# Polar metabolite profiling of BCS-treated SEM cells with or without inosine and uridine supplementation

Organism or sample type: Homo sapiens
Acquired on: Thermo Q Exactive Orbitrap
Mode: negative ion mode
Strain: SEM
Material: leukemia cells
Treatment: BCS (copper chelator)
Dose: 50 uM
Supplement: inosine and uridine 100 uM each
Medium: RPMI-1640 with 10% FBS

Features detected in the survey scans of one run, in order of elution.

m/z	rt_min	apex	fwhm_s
365.053	6.80	1.2e6	9
277.037	6.80	1.1e6	12
378.048	6.80	5.6e5	12
449.074	6.80	5.3e5	20
477.069	6.80	4.6e5	42
399.095	6.80	3.0e5	8
380.064	6.80	2.8e5	12
467.085	6.80	2.3e5	24
267.072	6.80	1.7e5	14
323.079	6.80	1.5e5	12
379.088	6.80	1.4e5	32
389.073	6.80	1.3e5	23
361.058	6.80	1.3e5	17
439.089	6.80	1.2e5	6
131.000	6.80	1.0e5	22
167.006	6.80	9.7e4	13
229.959	6.80	9.6e4	7
435.095	6.80	9.1e4	9
261.043	6.80	8.7e4	7
75.009	6.82	1.2e6	7
338.078	6.82	8.2e5	13
350.054	6.82	6.2e5	20
167.022	6.82	4.5e5	15
248.046	6.82	3.9e5	17
364.057	6.82	3.0e5	8
334.058	6.82	2.2e5	12
432.083	6.82	1.7e5	8
476.072	6.82	1.6e5	9
357.068	6.82	1.3e5	5
266.998	6.82	1.1e5	5
129.057	6.82	1.0e5	8
369.084	6.84	5.0e5	8
201.052	6.84	4.0e5	15
157.124	6.84	3.5e5	71
383.064	6.84	2.7e5	9
276.041	6.84	2.2e5	19
664.119	6.84	2.2e5	12
293.069	6.84	1.6e5	17
421.079	6.84	1.5e5	14
288.975	6.84	1.3e5	16
116.073	6.84	1.1e5	6
368.088	6.84	1.1e5	7
475.053	6.84	1.1e5	20
366.073	6.85	1.1e6	9
71.014	6.85	6.7e5	17
135.025	6.85	5.1e5	7
101.005	6.85	2.1e5	6
354.057	6.85	2.0e5	13
363.094	6.85	1.4e5	22
184.962	6.87	1.2e5	10
112.989	6.89	7.6e5	10
134.989	6.89	4.5e5	9
291.083	6.89	2.3e5	21
435.078	6.89	1.9e5	36
558.998	6.89	1.5e5	13
364.055	6.89	1.3e5	8
211.002	6.89	1.0e5	10
135.026	6.91	9.0e5	6
163.015	6.91	4.5e5	9
101.005	6.91	3.8e5	12
308.066	6.93	1.7e6	14
135.037	6.93	1.3e6	19
135.072	6.93	7.1e5	9
163.081	6.93	6.7e5	8
135.042	6.93	3.3e5	15
135.020	6.93	2.3e5	16
315.033	6.93	2.2e5	8
103.032	6.93	2.1e5	16
74.025	6.93	1.2e5	26
263.058	6.95	1.4e6	25
163.020	6.95	1.2e6	16
141.021	6.95	4.0e5	6
167.046	6.95	3.6e5	10
163.040	6.95	3.4e5	14
76.970	6.95	3.1e5	31
353.008	6.95	2.0e5	14
124.989	6.95	1.8e5	10
148.995	6.95	1.6e5	24
96.009	6.95	1.6e5	58
316.991	6.97	1.3e6	16
351.002	6.97	3.4e5	12
325.058	6.97	2.8e5	19
459.044	6.97	2.7e5	13
85.004	6.97	2.1e5	54
318.987	6.97	2.0e5	8
185.970	6.97	1.8e5	20
488.042	6.97	1.5e5	8
393.981	6.97	1.4e5	27
117.021	6.99	1.6e6	16
166.045	6.99	1.2e6	19
71.014	6.99	1.1e6	12
299.062	6.99	6.6e5	14
185.007	6.99	3.0e5	15
352.069	6.99	2.8e5	14
247.027	6.99	2.6e5	25
516.037	6.99	2.1e5	12
227.202	6.99	1.8e5	59
76.764	6.99	1.7e5	20
71.012	6.99	1.7e5	7
88.012	6.99	1.2e5	12
349.039	7.01	1.5e6	17
373.062	7.01	4.2e5	14
329.073	7.01	3.4e5	14
264.061	7.01	1.8e5	24
292.067	7.01	1.5e5	16
229.959	7.01	1.2e5	8
163.032	7.03	1.3e6	20
135.035	7.03	1.2e6	16
163.017	7.03	5.5e5	20
418.995	7.03	4.1e5	15
163.037	7.03	4.0e5	17
135.040	7.03	3.9e5	12
354.068	7.03	2.7e5	16
353.037	7.03	1.9e5	21
212.974	7.03	1.8e5	37
291.053	7.05	1.4e6	16
313.023	7.05	1.3e6	10
189.041	7.05	1.0e6	35
162.042	7.05	7.5e5	5
487.039	7.05	7.2e5	10
189.022	7.05	6.7e5	5
134.990	7.05	6.5e5	14
515.034	7.05	6.2e5	12
446.990	7.05	5.5e5	16
323.008	7.05	5.4e5	12
157.013	7.05	5.4e5	15
326.188	7.05	3.6e5	60
320.062	7.05	3.5e5	25
85.010	7.05	3.3e5	19
184.980	7.05	3.1e5	12
290.057	7.05	2.7e5	25
247.063	7.05	2.6e5	20
273.073	7.05	2.5e5	10
83.762	7.05	2.2e5	16
273.976	7.05	2.1e5	8
397.008	7.05	2.1e5	29
340.203	7.05	2.0e5	12
190.032	7.05	1.9e5	14
85.008	7.05	1.9e5	27
391.000	7.05	1.8e5	13
127.021	7.05	1.7e5	12
191.040	7.07	7.1e5	28
162.969	7.07	4.8e5	15
86.025	7.07	3.6e5	48
166.055	7.07	3.5e5	67
256.237	7.07	3.1e5	24
416.946	7.07	1.8e5	10
81.046	7.07	1.7e5	22
336.327	7.07	1.7e5	54
263.065	7.07	1.5e5	10
199.171	7.07	1.4e5	21
82.030	7.07	1.2e5	22
155.000	7.09	9.3e5	13
112.989	7.09	7.4e5	10
394.009	7.09	4.0e5	19
271.067	7.09	1.9e5	16
203.038	7.09	1.9e5	19
365.013	7.09	1.8e5	12
425.093	7.09	1.5e5	20
84.009	7.09	1.3e5	17
118.016	7.09	1.2e5	20
338.072	7.10	1.3e5	12
109.042	7.10	1.3e5	43
193.008	7.10	1.2e5	23
129.094	7.10	1.1e5	19
181.073	7.12	6.1e5	19
76.970	7.12	4.1e5	25
114.021	7.12	3.2e5	34
377.034	7.12	2.7e5	28
116.984	7.12	2.3e5	47
170.011	7.12	1.5e5	25
96.960	7.12	1.4e5	21
161.027	7.12	1.2e5	8
157.088	7.12	1.1e5	12
376.050	7.14	3.9e5	24
128.984	7.14	3.5e5	20
101.005	7.14	2.9e5	7
179.057	7.14	2.7e5	46
279.069	7.14	2.0e5	9
379.088	7.14	1.8e5	30
144.032	7.14	1.4e5	6
152.037	7.14	1.2e5	12
74.025	7.14	1.0e5	17
80.965	7.16	1.2e6	67
334.057	7.16	3.6e5	20
136.041	7.16	1.6e5	29
116.073	7.16	1.3e5	12
207.052	7.16	8.7e4	12
139.995	7.16	8.6e4	9
362.054	7.18	5.1e5	22
88.988	7.18	3.9e5	14
391.069	7.18	2.6e5	34
353.090	7.18	2.2e5	8
315.033	7.18	1.7e5	25
333.063	7.18	1.6e5	20
123.903	7.18	1.3e5	13
288.975	7.18	1.1e5	20
293.069	7.18	1.1e5	13
169.989	7.18	9.5e4	9
87.007	7.18	9.3e4	15
71.014	7.20	1.1e6	9
354.057	7.20	2.4e5	17
178.993	7.20	2.2e5	30
131.000	7.20	1.4e5	25
368.966	7.20	1.2e5	16
82.961	7.20	7.7e4	10
343.052	7.22	8.4e5	13
361.058	7.22	1.8e5	34
297.883	7.22	1.8e5	13
129.032	7.22	1.7e5	35
266.998	7.22	1.6e5	27
88.012	7.22	7.4e4	7
99.009	7.24	1.5e6	5
160.026	7.24	6.4e5	19
112.989	7.24	5.8e5	5
318.064	7.24	2.7e5	32
295.885	7.24	2.3e5	12
165.020	7.24	2.3e5	51
275.002	7.24	1.9e5	19
192.041	7.24	1.8e5	8
101.005	7.24	1.7e5	17
205.160	7.24	1.7e5	42
330.021	7.24	1.6e5	13
96.977	7.24	1.5e5	21
351.073	7.24	1.4e5	12
315.057	7.24	1.2e5	10
125.901	7.24	1.1e5	8
153.994	7.24	1.0e5	9
325.041	7.24	7.9e4	9
100.040	7.26	4.1e5	36
322.047	7.26	3.0e5	23
364.054	7.26	1.3e5	12
403.061	7.26	1.1e5	10
820.573	7.26	1.1e5	15
413.020	7.26	8.3e4	8
346.059	7.28	2.7e5	23
287.041	7.28	1.4e5	14
100.986	7.28	1.4e5	27
304.068	7.28	1.2e5	10
427.957	7.28	1.1e5	16
170.995	7.28	1.0e5	10
230.980	7.28	8.4e4	9
99.020	7.28	7.0e4	13
163.079	7.30	1.8e5	9
416.947	7.30	1.5e5	13
152.982	7.30	1.1e5	10
323.043	7.32	1.3e6	23
112.989	7.32	6.4e5	13
367.033	7.32	2.1e5	20
183.031	7.32	1.3e5	9
128.000	7.32	9.7e4	15
350.041	7.34	6.6e5	21
375.998	7.34	4.1e5	30
358.040	7.34	1.1e5	9
127.041	7.34	8.7e4	8
141.021	7.36	2.6e5	16
331.028	7.36	2.3e5	21
95.980	7.36	2.0e5	8
497.024	7.36	1.9e5	8
302.052	7.36	1.2e5	23
377.073	7.36	1.1e5	6
367.015	7.36	9.8e4	8
207.015	7.36	8.7e4	10
162.014	7.36	8.6e4	6
461.074	7.38	2.0e5	14
332.031	7.38	1.0e5	9
75.009	7.39	6.5e5	18
378.048	7.39	4.4e5	28
318.096	7.39	4.1e5	15
361.039	7.39	1.6e5	9
140.000	7.39	1.3e5	14
191.011	7.39	1.0e5	10
317.032	7.41	1.5e6	25
349.022	7.41	1.8e5	17
256.096	7.41	1.7e5	13
167.990	7.41	1.6e5	13
115.041	7.41	1.0e5	9
471.205	7.41	9.7e4	6
289.037	7.43	1.5e6	25
380.052	7.43	6.3e5	39
382.052	7.43	3.7e5	29
365.042	7.43	2.5e5	18
285.025	7.43	2.2e5	25
465.069	7.43	1.8e5	21
479.085	7.43	1.2e5	8
144.831	7.43	1.1e5	5
389.054	7.43	1.0e5	13
305.032	7.45	3.2e5	29
204.970	7.45	1.9e5	8
421.079	7.45	1.4e5	8
304.037	7.45	1.1e5	15
171.008	7.47	5.3e5	16
202.974	7.47	3.9e5	15
190.041	7.47	1.6e5	9
220.984	7.47	1.5e5	12
363.074	7.47	1.4e5	24
379.007	7.47	1.1e5	13
439.148	7.49	6.2e5	14
158.995	7.49	4.9e5	24
316.036	7.49	3.9e5	25
333.027	7.49	3.4e5	27
439.089	7.49	2.1e5	17
367.973	7.49	1.9e5	8
281.051	7.51	1.3e6	30
379.033	7.51	8.6e5	18
373.078	7.51	2.7e5	22
361.022	7.51	2.7e5	13
253.057	7.51	2.4e5	22
402.117	7.51	1.8e5	14
132.869	7.53	8.3e5	43
320.051	7.53	2.5e5	7
378.036	7.53	2.5e5	23
136.864	7.53	2.4e5	15
351.074	7.53	2.0e5	12
406.043	7.53	2.0e5	10
117.009	7.53	1.5e5	13
112.005	7.53	1.0e5	7
344.031	7.55	5.8e5	22
288.041	7.55	4.5e5	24
222.992	7.55	4.0e5	21
305.015	7.55	3.8e5	16
308.099	7.55	3.5e5	9
86.000	7.55	3.1e5	7
145.001	7.55	2.6e5	12
322.980	7.55	2.6e5	58
318.036	7.55	2.4e5	21
374.053	7.55	2.1e5	15
145.027	7.57	1.1e6	10
409.043	7.57	8.4e5	15
408.046	7.57	3.2e5	11
137.026	7.57	1.6e5	17
523.074	7.57	1.5e5	12
195.812	7.59	1.3e6	5
664.119	7.59	1.3e6	13
199.806	7.59	1.1e6	5
380.064	7.59	1.0e6	5
145.003	7.59	9.1e5	20
130.052	7.59	8.0e5	16
145.033	7.59	7.7e5	16
148.023	7.59	6.4e5	14
495.079	7.59	5.1e5	35
151.982	7.59	3.8e5	22
242.080	7.61	1.2e6	21
145.007	7.61	1.2e6	20
294.069	7.61	6.5e5	20
371.047	7.61	3.5e5	28
214.013	7.61	2.2e5	13
329.032	7.62	1.0e6	9
178.976	7.62	3.5e5	15
152.997	7.62	3.0e5	32
223.046	7.62	2.9e5	29
247.046	7.64	1.1e6	31
83.014	7.64	8.5e5	29
319.031	7.64	7.7e5	22
393.048	7.64	5.0e5	24
246.026	7.64	3.8e5	16
175.014	7.66	8.4e5	18
244.023	7.66	7.2e5	16
217.036	7.66	6.6e5	16
231.063	7.66	6.5e5	14
193.025	7.66	6.1e5	14
401.057	7.66	5.0e5	24
293.051	7.66	5.0e5	23
143.036	7.66	4.2e5	20
183.014	7.66	2.9e5	36
207.052	7.66	2.5e5	16
118.052	7.68	1.4e6	10
216.994	7.68	1.2e6	20
92.928	7.68	7.4e5	15
237.062	7.68	5.6e5	14
134.896	7.68	4.0e5	14
395.064	7.68	3.7e5	28
100.012	7.68	3.6e5	9
246.020	7.68	3.2e5	22
515.088	7.68	3.1e5	22
198.984	7.68	3.1e5	15
145.041	7.68	2.8e5	7
395.083	7.68	2.2e5	32
201.052	7.70	1.0e6	13
305.051	7.70	6.9e5	24
148.035	7.70	6.7e5	14
371.083	7.70	5.3e5	8
123.063	7.70	4.6e5	11
133.016	7.70	4.5e5	51
331.045	7.70	4.4e5	7
364.991	7.70	3.1e5	11
291.072	7.70	3.0e5	37
72.993	7.70	3.0e5	16
234.062	7.70	2.9e5	22
177.041	7.70	2.9e5	10
179.020	7.70	2.4e5	17
368.088	7.70	2.3e5	10
357.067	7.72	1.5e6	9
235.046	7.72	1.2e6	33
175.086	7.72	1.2e6	10
219.051	7.72	1.0e6	22
196.987	7.72	9.9e5	17
94.925	7.72	7.8e5	15
409.099	7.72	7.4e5	13
392.036	7.72	7.4e5	25
